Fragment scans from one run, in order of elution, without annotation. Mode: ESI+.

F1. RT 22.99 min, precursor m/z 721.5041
# mass/charge  norm. int.
123.041  100
605.370  87
371.161  78
443.688  63
582.780  61
116.915  57
478.036  56
362.844  55
144.124  53
95.085  51
260.017  49
187.186  48
388.410  45

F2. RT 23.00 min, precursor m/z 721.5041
# mass/charge  norm. int.
703.590  100
661.438  94
704.492  53
702.797  49
663.447  34
636.457  33
686.788  31
591.412  21
685.661  19
694.702  14
647.531  12
675.648  12
491.346  12
665.450  11
595.228  11
658.178  11
691.575  10
643.484  10
563.406  10
531.252  9
635.431  9
459.268  9

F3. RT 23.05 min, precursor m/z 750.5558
# mass/charge  norm. int.
732.557  100
663.313  69
715.596  57
692.491  46
733.622  44
665.411  43
687.454  41
690.524  35
731.589  22
714.427  20
723.732  18
688.243  12
689.640  12
704.445  12
666.219  11
706.520  11
676.649  11
691.320  10
373.156  10
493.261  9
619.318  9
494.591  8

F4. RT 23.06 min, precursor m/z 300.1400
# mass/charge  norm. int.
283.288  100
282.334  64
240.129  35
212.172  32
225.966  18
200.112  17
245.089  15
259.135  15
208.169  14
242.723  13
252.978  8
204.075  8
218.157  7
186.172  7
215.867  7
170.142  6
158.157  6
126.072  5
215.122  4
152.136  4
195.230  3
110.115  3

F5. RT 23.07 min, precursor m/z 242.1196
# mass/charge  norm. int.
224.233  100
182.168  89
225.247  79
200.086  34
169.083  30
206.261  17
183.096  14
128.039  13
213.979  12
81.053  10
126.073  9
154.188  9
142.124  8
124.081  7
184.140  7
143.114  7
139.101  7
95.119  6
133.925  6
165.130  5
222.173  5
192.166  5

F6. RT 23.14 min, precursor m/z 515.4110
# mass/charge  norm. int.
329.123  100
142.897  13
347.139  10

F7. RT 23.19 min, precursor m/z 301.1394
# mass/charge  norm. int.
240.239  100
283.164  31
245.045  20
163.146  19
242.047  12
189.110  11
215.096  8
239.115  8
137.034  8
213.083  8
97.016  7
269.290  7
237.137  6
257.249  6
169.115  5
284.181  5
154.183  5
129.024  4
133.049  4
259.227  3
219.104  3

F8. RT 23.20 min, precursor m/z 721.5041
# mass/charge  norm. int.
123.041  100
605.373  95
661.440  91
371.163  91
489.211  76
686.887  58
670.195  56
251.826  55
91.998  51

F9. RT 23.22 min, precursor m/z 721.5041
# mass/charge  norm. int.
703.543  100
661.529  67
704.624  48
636.346  29
685.441  29
686.594  26
591.420  19
658.240  18
647.328  16
663.414  15
702.679  14
373.259  13
549.356  13
589.423  13
475.499  12
694.593  12
660.623  12
633.668  12
531.517  11
533.355  10
451.384  9
712.509  9

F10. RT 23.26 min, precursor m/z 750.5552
# mass/charge  norm. int.
750.559  100
626.588  34
732.557  16
663.322  15
665.200  14
731.912  13
715.537  11
733.419  11
741.996  10
714.641  8
692.395  8
690.517  7
689.645  6
687.405  6
704.629  6
494.417  4
620.405  4
731.093  4
490.425  4
713.714  4
578.489  4
688.476  4

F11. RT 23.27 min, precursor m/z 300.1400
# mass/charge  norm. int.
283.172  100
282.279  73
238.082  20
124.045  20
239.808  20
121.107  15
256.269  13
240.991  13
234.279  12
158.895  11
263.917  10
122.096  9
228.086  8
198.887  8
225.034  7
167.183  7
127.063  7
259.085  6
170.174  5
233.050  5
255.130  5
265.056  5

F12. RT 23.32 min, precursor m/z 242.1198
# mass/charge  norm. int.
224.105  100
181.970  84
225.157  48
199.957  41
182.965  31
184.154  28
122.973  12
206.192  12
198.149  10
210.141  10
205.055  9
164.194  7
207.192  7
169.005  6
158.124  6
223.192  6
139.094  6
95.999  6
197.199  6
159.007  6
138.035  6
101.128  6

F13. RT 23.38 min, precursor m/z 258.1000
# mass/charge  norm. int.
241.138  100
240.110  47
198.130  15
222.184  6
180.222  6
216.160  6
223.268  6
113.133  5
227.936  5
197.076  5
200.184  5
213.039  5
186.088  4
154.203  4
181.081  4
214.095  4
217.100  4
230.143  3

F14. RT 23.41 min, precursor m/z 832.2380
# mass/charge  norm. int.
355.070  100
221.084  52
281.051  51
299.061  34
149.045  33
341.017  29
415.036  25
285.009  21
359.028  19
225.043  17
239.095  15
400.984  13
266.999  13
147.065  12
344.976  8
326.966  8
207.032  7
429.088  7
418.995  4
167.055  4

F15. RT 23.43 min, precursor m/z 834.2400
# mass/charge  norm. int.
355.069  100
357.068  62
281.051  59
221.084  57
149.045  49
356.070  45
299.061  35
341.017  28
285.010  23
225.043  21
283.048  21
343.015  18
239.094  18
282.051  18
417.036  17
147.065  17
415.037  17
359.028  17
223.080  15
266.999  15
342.018  14
301.058  14

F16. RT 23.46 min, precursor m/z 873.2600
# mass/charge  norm. int.
854.728  100
855.762  93
812.788  63
813.631  40
826.609  27
309.313  24
799.571  17
814.788  15
827.672  15
856.591  15
810.923  13
785.663  12
815.686  11
811.597  11
784.842  11
753.730  9
609.395  9
685.558  7
837.895  7
798.706  7
741.745  7
788.472  7

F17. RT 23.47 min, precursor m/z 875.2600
# mass/charge  norm. int.
856.872  100
786.656  39
857.834  35
840.745  31
815.598  30
814.764  30
839.059  20
839.812  18
813.160  17
785.686  16
790.400  15
829.045  15
587.497  15
866.824  15
742.803  13
843.958  12
827.656  12
858.838  12
577.773  12
817.684  10
367.277  10
731.947  10

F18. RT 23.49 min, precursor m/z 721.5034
# mass/charge  norm. int.
371.160  100
357.146  98
123.041  78
605.373  72
197.077  65
596.011  58
429.961  53
657.739  53
570.637  52
595.042  51
343.686  51
341.064  50
482.407  48
137.057  46
463.209  44
185.980  42

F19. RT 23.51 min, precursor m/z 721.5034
# mass/charge  norm. int.
703.575  100
661.497  71
704.653  35
702.560  33
636.387  23
663.327  22
685.572  20
694.603  18
533.213  17
686.676  15
662.482  14
683.226  12
647.359  12
660.839  11
591.353  10
479.040  10
676.708  10
643.523  10
701.732  9
617.359  9
595.404  8
625.290  7

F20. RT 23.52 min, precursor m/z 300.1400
# mass/charge  norm. int.
282.195  100
283.087  79
240.190  33
178.991  25
134.914  24
112.105  24
254.186  23
197.111  21
154.920  17
265.096  16
219.245  15
99.113  14
109.075  13
211.129  10
284.180  10
214.081  10
206.905  10
184.185  8
218.232  8
272.122  7
267.973  7
151.974  6

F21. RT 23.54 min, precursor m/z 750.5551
# mass/charge  norm. int.
732.548  100
733.550  44
690.386  44
692.281  37
665.289  33
715.681  33
714.730  31
663.580  30
731.791  24
687.515  22
691.372  18
740.777  17
723.702  15
614.217  13
704.218  12
674.643  12
575.559  11
662.853  10
533.938  10
632.720  10
669.443  10
697.646  9

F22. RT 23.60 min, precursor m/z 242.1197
# mass/charge  norm. int.
182.061  100
224.203  98
225.107  46
196.238  45
168.981  31
206.175  28
182.950  25
142.171  18
197.209  17
98.041  10
194.234  9
155.141  8
155.931  7
174.107  6
111.030  5
132.032  5
165.136  5
124.051  5
167.931  5
185.872  5
199.128  4
99.104  4

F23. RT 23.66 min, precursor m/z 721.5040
# mass/charge  norm. int.
371.162  100
549.315  78
357.147  73
107.967  54
211.091  50
454.782  50
577.892  43
368.217  43
321.254  41
556.970  40
257.263  40

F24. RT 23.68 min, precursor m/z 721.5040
# mass/charge  norm. int.
703.596  100
661.414  78
704.532  54
702.799  42
636.349  26
686.700  23
685.621  21
591.358  20
660.712  19
663.412  19
675.391  17
386.995  16
607.161  15
595.356  14
684.757  14
694.615  14
647.549  14
633.536  13
657.789  12
473.318  11
662.257  10
373.207  10

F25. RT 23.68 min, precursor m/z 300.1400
# mass/charge  norm. int.
283.084  100
240.110  72
282.240  61
170.948  33
110.984  31
257.208  23
256.083  20
252.120  19
254.174  18
199.975  15
268.700  15
162.971  15
242.234  14
258.090  13
193.947  13
155.007  12
258.808  11
225.182  11
138.864  11
156.109  11
116.010  11
291.197  10

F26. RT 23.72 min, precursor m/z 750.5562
# mass/charge  norm. int.
732.552  100
665.122  54
733.523  53
663.243  49
715.588  47
731.582  40
692.346  38
690.441  38
714.800  24
689.533  20
691.160  19
704.250  18
560.425  16
579.637  16
601.933  14
665.894  14
687.380  13
693.376  13
719.982  12
701.646  12
674.755  12
629.548  12

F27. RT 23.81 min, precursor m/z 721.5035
# mass/charge  norm. int.
371.163  100
357.143  100
123.041  77
667.480  61
236.024  60
144.934  56
343.125  55
234.260  51
662.679  49
637.658  47
236.256  47
336.804  47
146.156  44
313.773  44
481.316  44
341.142  43
376.350  43
243.228  42
382.428  40
141.127  39
180.894  38

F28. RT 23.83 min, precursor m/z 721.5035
# mass/charge  norm. int.
703.615  100
661.343  91
704.645  49
702.661  33
663.428  30
685.567  27
636.169  21
694.636  18
605.395  15
674.514  14
665.579  13
591.261  13
686.691  13
561.541  13
679.062  13
645.412  11
533.316  11
552.574  11
595.372  10
385.239  10
359.289  10
531.424  10

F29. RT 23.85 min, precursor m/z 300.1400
# mass/charge  norm. int.
283.180  100
282.259  57
240.040  41
139.036  29
137.146  23
281.010  13
166.084  13
114.032  12
236.218  11
203.902  8
210.178  5
222.770  5
225.080  5
244.135  5
97.128  3
200.157  3

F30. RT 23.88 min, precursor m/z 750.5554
# mass/charge  norm. int.
732.755  100
715.668  46
663.517  44
690.500  41
733.590  32
687.569  32
731.961  28
692.510  28
714.657  25
665.184  23
689.522  19
466.306  13
600.562  13
691.409  12
452.296  11
546.677  11
673.839  11
666.021  11
580.455  11
673.045  10
669.446  10
607.310  9

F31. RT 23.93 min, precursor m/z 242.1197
# mass/charge  norm. int.
224.068  100
182.019  83
225.221  41
200.130  38
183.099  28
169.075  21
206.192  20
207.096  19
184.199  13
128.041  10
166.021  10
196.178  9
141.027  8
186.138  8
133.111  7
180.982  6
172.108  6
214.200  5
154.159  5
97.978  4
155.159  3
84.018  3

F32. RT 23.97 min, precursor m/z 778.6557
# mass/charge  norm. int.
743.466  100
761.523  24
760.625  12
731.558  6

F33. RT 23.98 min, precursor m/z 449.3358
# mass/charge  norm. int.
109.101  100
123.116  87
431.309  83
137.131  59
389.220  52
337.234  52
413.341  47
123.080  45
361.309  40
245.279  40
123.041  38
95.085  35
232.139  33
394.684  33
413.217  32
176.115  30
94.928  30
149.976  29

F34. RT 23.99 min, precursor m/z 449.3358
# mass/charge  norm. int.
431.221  100
389.224  30
440.482  22
391.342  19
432.170  16
413.270  16
403.327  11
361.309  10
405.330  8
335.300  6
390.192  6
365.002  6
408.054  5
290.182  5
349.143  5
291.114  4
417.291  4
227.215  4
211.035  4
307.173  4
387.190  4
392.262  4

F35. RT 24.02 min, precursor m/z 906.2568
# mass/charge  norm. int.
355.070  100
341.017  91
221.084  78
281.051  60
359.028  59
149.045  48
225.043  38
299.061  36
285.010  31
429.088  30
239.095  23
400.984  23
415.037  21
266.999  19
147.065  18
207.032  15
344.977  9
326.965  8
418.994  7
475.002  7
167.055  5
295.103  5

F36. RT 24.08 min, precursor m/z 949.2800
# mass/charge  norm. int.
931.697  100
930.935  95
863.834  35
932.572  34
860.582  20
888.653  20
871.110  19
875.533  19
889.580  17
913.803  17
890.864  16
911.337  16
861.783  13
729.777  12
872.996  11
517.388  11
833.916  11
912.630  10
834.766  10
589.404  9
773.664  9
792.852  9

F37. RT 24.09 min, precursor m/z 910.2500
# mass/charge  norm. int.
431.057  100
430.068  53
357.032  51
433.058  50
892.776  47
432.091  45
429.044  41
355.035  39
356.038  28
893.664  25
343.047  25
891.729  22
881.596  22
341.074  20
358.136  16
342.074  15
359.087  15
880.409  12
851.733  12
345.060  11
506.179  10
821.824  10

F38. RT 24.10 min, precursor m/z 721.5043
# mass/charge  norm. int.
371.160  100
123.041  96
357.149  96
195.098  91
255.122  86
425.392  77
605.376  71
661.422  70
137.057  69
529.523  69
163.144  59
235.128  57

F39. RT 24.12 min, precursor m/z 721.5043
# mass/charge  norm. int.
721.503  100
703.593  31
661.483  26
704.501  21
636.519  10
702.699  9
663.442  9
591.356  8
633.503  8
685.465  7
694.526  6
660.606  6
645.389  5
593.770  5
477.326  5
658.540  5
647.372  5
595.287  5
662.376  4
678.576  4
665.285  4
255.095  4

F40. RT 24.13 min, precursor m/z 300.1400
# mass/charge  norm. int.
283.356  100
240.042  71
282.207  58
126.133  22
168.149  21
265.332  19
265.986  16
95.093  16
237.158  15
136.937  12
197.984  11
241.050  10
151.183  9
191.225  9
114.117  8
143.045  7
254.718  6
170.840  6
273.021  5
196.246  5
251.825  4
154.150  4

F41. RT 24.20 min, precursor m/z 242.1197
# mass/charge  norm. int.
224.201  100
181.987  59
225.267  30
200.037  19
196.218  13
123.094  12
206.234  10
183.049  9
98.004  9
184.225  7
188.029  7
161.943  6
142.140  6
222.991  6
138.052  6
169.121  5
153.965  4
72.078  4
185.959  4
185.101  4
128.062  4
81.043  4

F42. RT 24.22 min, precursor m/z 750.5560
# mass/charge  norm. int.
732.612  100
733.691  57
715.696  54
690.641  46
665.293  37
663.574  36
692.533  35
687.566  23
689.780  21
666.189  16
731.648  14
523.471  14
714.663  11
691.518  11
649.443  10
704.741  10
721.889  10
619.702  10
672.600  9
703.397  9
620.488  9
614.928  9

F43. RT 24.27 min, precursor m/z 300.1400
# mass/charge  norm. int.
283.162  100
265.144  92
282.208  73
210.085  43
211.892  41
167.967  39
151.982  39
283.834  23
196.997  22
240.161  22
114.015  21
205.145  20
242.942  18
258.090  14
225.120  13
276.973  13
167.190  12
245.167  11
195.007  11
239.096  10
133.169  8
192.002  7

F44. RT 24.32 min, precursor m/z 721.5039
# mass/charge  norm. int.
371.162  100
357.149  61
123.042  59
181.083  53
197.078  42
137.057  40
255.120  39
372.163  38
549.313  35
211.095  33
151.148  32
567.539  32
686.419  32
342.171  31
305.242  31
707.612  29
311.093  28
577.832  27
206.940  27
238.115  25

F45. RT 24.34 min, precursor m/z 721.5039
# mass/charge  norm. int.
703.539  100
661.324  99
704.589  50
702.655  41
685.501  29
647.350  29
636.290  23
663.473  18
662.794  18
594.466  18
591.185  17
595.384  16
633.388  12
579.346  12
580.283  11
603.353  11
686.619  10
675.776  10
531.390  10
611.022  9
575.335  8
475.257  8

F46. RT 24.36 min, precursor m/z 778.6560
# mass/charge  norm. int.
743.466  100
761.555  21
760.695  11
731.580  5

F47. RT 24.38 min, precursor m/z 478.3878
# mass/charge  norm. int.
460.328  100
461.309  97
419.202  48
418.345  34
349.285  27
347.394  24
343.088  22
443.399  18
405.287  17
442.174  17
357.276  17
297.289  16
393.742  15
420.322  15
390.304  13
404.378  11
421.314  11
416.463  11
450.967  10
391.472  10
437.354  10
417.309  9

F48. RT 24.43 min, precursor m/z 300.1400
# mass/charge  norm. int.
283.182  100
114.122  41
282.350  35
258.220  24
206.022  21
242.135  20
254.194  16
241.109  16
84.025  16
239.880  15
272.272  14
98.002  13
152.151  13
197.195  12
164.957  11
194.136  10
173.906  9
265.147  9
264.151  7
226.846  6
260.004  6
218.222  6

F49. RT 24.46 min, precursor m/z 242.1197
# mass/charge  norm. int.
181.954  100
224.170  62
225.115  53
200.041  34
182.909  23
165.196  9
178.099  9
167.040  9
169.090  8
183.986  8
98.024  7
197.204  7
140.004  6
214.084  6
122.961  6
114.092  5
185.037  5
171.081  5
101.109  5
196.054  4
158.092  4
142.065  4

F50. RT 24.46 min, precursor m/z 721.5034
# mass/charge  norm. int.
371.164  100
123.041  95
661.434  88
197.078  76
255.120  70
181.083  64
667.485  61
357.147  54
137.056  45
237.107  42
193.084  39
191.947  39
271.131  38
195.098  38
162.030  29

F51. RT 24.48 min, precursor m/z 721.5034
# mass/charge  norm. int.
703.531  100
661.248  82
704.490  43
702.583  36
636.246  33
685.474  33
633.372  19
675.593  18
477.289  17
605.376  17
663.339  17
591.218  16
594.341  16
595.332  15
533.333  14
617.037  12
589.317  12
387.131  12
686.470  12
678.949  11
711.928  10
531.199  10

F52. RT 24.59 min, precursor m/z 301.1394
# mass/charge  norm. int.
283.118  100
161.093  49
197.099  41
141.106  31
213.150  25
201.251  22
230.171  20
256.259  16
171.155  15
109.071  14
111.095  12
155.181  11
229.051  11
217.063  10
205.850  9
273.233  9
284.176  8
163.008  8
258.838  8
243.137  7
242.191  7

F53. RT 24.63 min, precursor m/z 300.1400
# mass/charge  norm. int.
283.176  100
282.218  34
214.210  32
170.903  23
241.145  23
168.190  20
242.135  19
239.255  18
222.161  14
257.052  14
139.862  13
284.017  12
272.136  11
198.104  9
167.026  8
212.176  8
162.096  8
156.068  8
265.198  7
97.998  7
245.235  7
273.181  6

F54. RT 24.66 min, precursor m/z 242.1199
# mass/charge  norm. int.
224.271  100
182.050  73
200.236  25
225.161  25
183.088  22
184.108  20
206.240  15
205.149  14
168.997  12
128.094  11
197.127  9
214.182  9
196.184  9
154.047  9
198.178  8
107.146  8
168.106  7
140.142  7
179.123  6
80.986  6
98.095  6
138.881  5

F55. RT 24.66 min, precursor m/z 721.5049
# mass/charge  norm. int.
371.164  100
197.078  95
123.041  93
661.443  82
594.376  77
255.118  62
667.475  61
605.374  60
181.084  57
549.317  57
372.169  52
357.145  52
307.137  44
301.143  42
101.091  41
338.208  41
368.681  38
549.836  38
123.154  38
132.940  37
91.958  37
469.497  35

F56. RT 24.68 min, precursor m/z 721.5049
# mass/charge  norm. int.
661.413  100
703.585  93
702.546  70
704.582  69
595.274  42
591.253  38
685.386  38
663.418  30
594.423  27
636.272  26
531.221  22
581.315  21
687.399  20
694.562  19
662.382  18
387.120  16
533.178  15
460.914  14
580.189  14
665.454  13
311.221  13
573.373  13

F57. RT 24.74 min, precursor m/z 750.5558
# mass/charge  norm. int.
669.493  100
551.317  80
724.912  78
255.065  77
385.804  67
140.889  66
630.562  63
656.001  62
214.078  61
114.007  61
538.857  60
100.002  58
314.997  58

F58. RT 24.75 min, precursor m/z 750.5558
# mass/charge  norm. int.
732.477  100
715.592  68
733.626  64
665.076  62
692.418  54
663.409  45
714.714  38
691.400  35
690.526  28
662.364  27
620.233  26
705.804  22
686.832  19
687.607  18
689.537  18
574.456  17
629.456  17
704.481  12
741.234  12
439.157  11
676.544  11
742.283  10

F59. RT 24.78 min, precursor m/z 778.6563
# mass/charge  norm. int.
743.553  100
761.584  21
760.716  13
731.577  5

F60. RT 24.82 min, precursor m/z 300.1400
# mass/charge  norm. int.
283.206  100
282.232  77
240.098  37
241.031  19
256.881  18
84.107  12
252.764  12
114.094  9
198.921  9
264.935  9
245.172  7
154.950  7
208.183  7
146.049  7
236.842  7
214.087  7
185.925  6
100.037  5
183.045  5
180.160  5
258.090  4
167.126  4

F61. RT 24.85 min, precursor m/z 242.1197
# mass/charge  norm. int.
181.949  100
224.142  73
225.149  24
200.148  23
183.136  15
142.099  12
80.964  10
169.159  9
164.999  6
172.932  5
100.083  5
135.123  4
214.133  4
155.176  3
170.081  3
106.037  3

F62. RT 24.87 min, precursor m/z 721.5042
# mass/charge  norm. int.
371.163  100
605.369  74
197.078  68
123.041  58
661.451  52
195.098  49
181.083  48
595.326  47
469.196  45
594.383  43
357.146  42
549.309  42
366.445  39
385.177  37
255.118  36
583.034  35
696.090  33
237.297  31
208.980  29
378.361  28
349.263  28
225.164  27

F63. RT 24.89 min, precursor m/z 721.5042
# mass/charge  norm. int.
661.447  100
703.604  91
704.621  51
702.668  36
595.403  32
685.572  30
647.471  22
636.339  21
591.368  20
663.487  20
686.492  17
665.514  16
387.152  14
660.537  14
477.382  12
691.541  12
594.418  11
662.727  11
637.109  11
675.502  10
631.159  10
575.424  10

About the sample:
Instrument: LTQ Velos ETD
Study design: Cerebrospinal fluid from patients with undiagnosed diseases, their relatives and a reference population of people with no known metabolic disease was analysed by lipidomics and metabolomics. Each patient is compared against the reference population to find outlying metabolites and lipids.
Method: LC-MS/MS lipidomics, positive mode
Run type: blank
Project: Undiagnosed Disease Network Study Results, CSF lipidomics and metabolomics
